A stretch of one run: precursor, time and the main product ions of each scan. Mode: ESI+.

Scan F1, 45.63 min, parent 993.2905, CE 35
Peak m/z intensidade
1 505.3716 53
2 552.3612 36
3 558.4823 25
4 607.4709 45
5 612.3425 60
6 625.6519 31
7 763.2533 58
8 816.6588 100
9 894.9866 34
10 925.5439 38
11 931.5295 20
12 939.4315 66
13 949.9258 27

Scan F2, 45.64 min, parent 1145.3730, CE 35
Peak m/z intensidade
1 603.0625 29
2 954.2271 38
3 1006.5891 69
4 1107.2753 100
5 1122.6448 37
6 1126.6425 22

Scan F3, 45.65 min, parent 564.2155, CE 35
Peak m/z intensidade
1 303.0518 91
2 401.2681 39
3 504.4355 37
4 517.3234 40
5 532.4068 78
6 535.4078 100
7 545.5925 75
8 554.5701 94

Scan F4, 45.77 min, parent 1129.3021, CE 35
Peak m/z intensidade
1 638.3895 21
2 679.4474 77
3 903.6431 100
4 907.4957 33

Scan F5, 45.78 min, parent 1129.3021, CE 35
Peak m/z intensidade
1 587.5284 22
2 647.6224 32
3 653.5994 13
4 791.3395 9
5 792.9291 47
6 835.6144 39
7 878.5485 20
8 895.7114 61
9 950.1318 54
10 979.4702 45
11 1038.5172 100
12 1082.3729 61
13 1092.9399 62

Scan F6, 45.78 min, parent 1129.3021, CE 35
Peak m/z intensidade
1 340.9922 9
2 344.7245 11
3 426.5223 18
4 625.7079 5
5 908.6956 8
6 942.7063 26
7 968.4880 24
8 1065.9517 26
9 1069.8591 23
10 1083.8605 100
11 1095.8792 8

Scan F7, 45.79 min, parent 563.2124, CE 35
Peak m/z intensidade
1 201.0705 20
2 271.2151 49
3 355.3988 98
4 363.4293 26
5 401.3596 27
6 413.2235 14
7 427.3939 50
8 432.3582 15
9 436.4266 23
10 448.2954 28
11 450.4142 22
12 452.7420 28
13 463.3621 18
14 473.1154 22
15 487.0333 17
16 489.3810 27
17 498.0125 96
18 503.0163 27
19 507.6166 16
20 519.3328 26
21 527.3822 35
22 529.8878 19
23 531.4929 62
24 537.3147 41
25 544.4068 73
26 545.3871 100
27 547.1960 35
28 554.6313 52

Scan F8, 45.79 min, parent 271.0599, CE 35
Peak m/z intensidade
1 113.8689 2
2 118.9400 9
3 120.9499 8
4 125.1508 4
5 145.1026 17
6 153.0061 100
7 154.0558 3
8 163.1356 5
9 183.0663 6
10 184.9977 2
11 201.0830 3
12 203.1141 14
13 210.9695 5
14 225.1248 29
15 229.0086 34
16 230.1269 6
17 235.1304 3
18 239.1623 7
19 243.0641 16
20 246.9382 2
21 252.9489 31
22 255.8223 3

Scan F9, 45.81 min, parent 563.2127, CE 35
Peak m/z intensidade
1 248.2241 39
2 249.0883 62
3 261.2339 31
4 271.1902 35
5 308.9520 18
6 315.1969 18
7 325.7172 38
8 327.3318 26
9 338.3215 20
10 353.3651 65
11 355.0981 89
12 396.2017 48
13 399.1223 17
14 423.4589 22
15 431.4714 50
16 441.3859 26
17 474.9013 33
18 476.2305 40
19 495.0368 18
20 515.2219 37
21 517.5570 38
22 519.6568 43
23 520.3059 20
24 527.2209 29
25 544.8594 52
26 545.5080 100
27 553.1776 80
28 554.3665 30

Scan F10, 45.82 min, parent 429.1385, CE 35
Peak m/z intensidade
1 145.0140 8
2 152.9854 2
3 161.0545 2
4 173.0323 27
5 181.1343 18
6 189.0372 5
7 193.0803 3
8 205.0782 60
9 223.0775 24
10 231.0826 5
11 247.1189 43
12 271.1542 13
13 289.2563 28
14 291.2862 4
15 307.0176 4
16 325.1353 2
17 357.3008 3
18 366.2489 2
19 367.2093 4
20 371.3289 2
21 375.1767 12
22 384.9432 3
23 393.1174 100
24 411.2510 59
25 420.0601 3

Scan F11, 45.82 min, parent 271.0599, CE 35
Peak m/z intensidade
1 119.0484 10
2 120.9462 10
3 145.0710 18
4 152.9501 100
5 154.0420 5
6 161.0979 3
7 162.9631 6
8 166.9990 3
9 188.9476 3
10 200.8699 3
11 202.1057 2
12 203.0801 17
13 211.0315 8
14 215.1400 3
15 225.0701 26
16 229.2234 25
17 230.1374 10
18 235.2012 4
19 238.9194 4
20 243.1161 8
21 247.0244 4
22 253.0986 43
23 256.1775 2

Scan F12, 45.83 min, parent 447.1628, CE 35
Peak m/z intensidade
1 145.0821 2
2 173.0830 14
3 181.0358 21
4 189.0243 5
5 205.0139 61
6 206.1048 3
7 223.0411 28
8 247.0116 32
9 249.0264 2
10 271.1393 5
11 289.2412 18
12 357.1115 3
13 375.1053 8
14 393.0484 80
15 394.0987 5
16 410.4756 8
17 411.0987 31
18 412.1500 2
19 428.8891 100
20 430.0002 6
21 437.4244 5

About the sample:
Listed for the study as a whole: Petroselinum crispum, blank sample
Acquired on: LTQ-FT (Thermo Fisher Scientific)
This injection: organism: Petroselinum crispum; tissue: root; treatment: cultivation shelf grown, 15N labeled; cultivar: Paramount
Study: LC-MS analysis of parsley
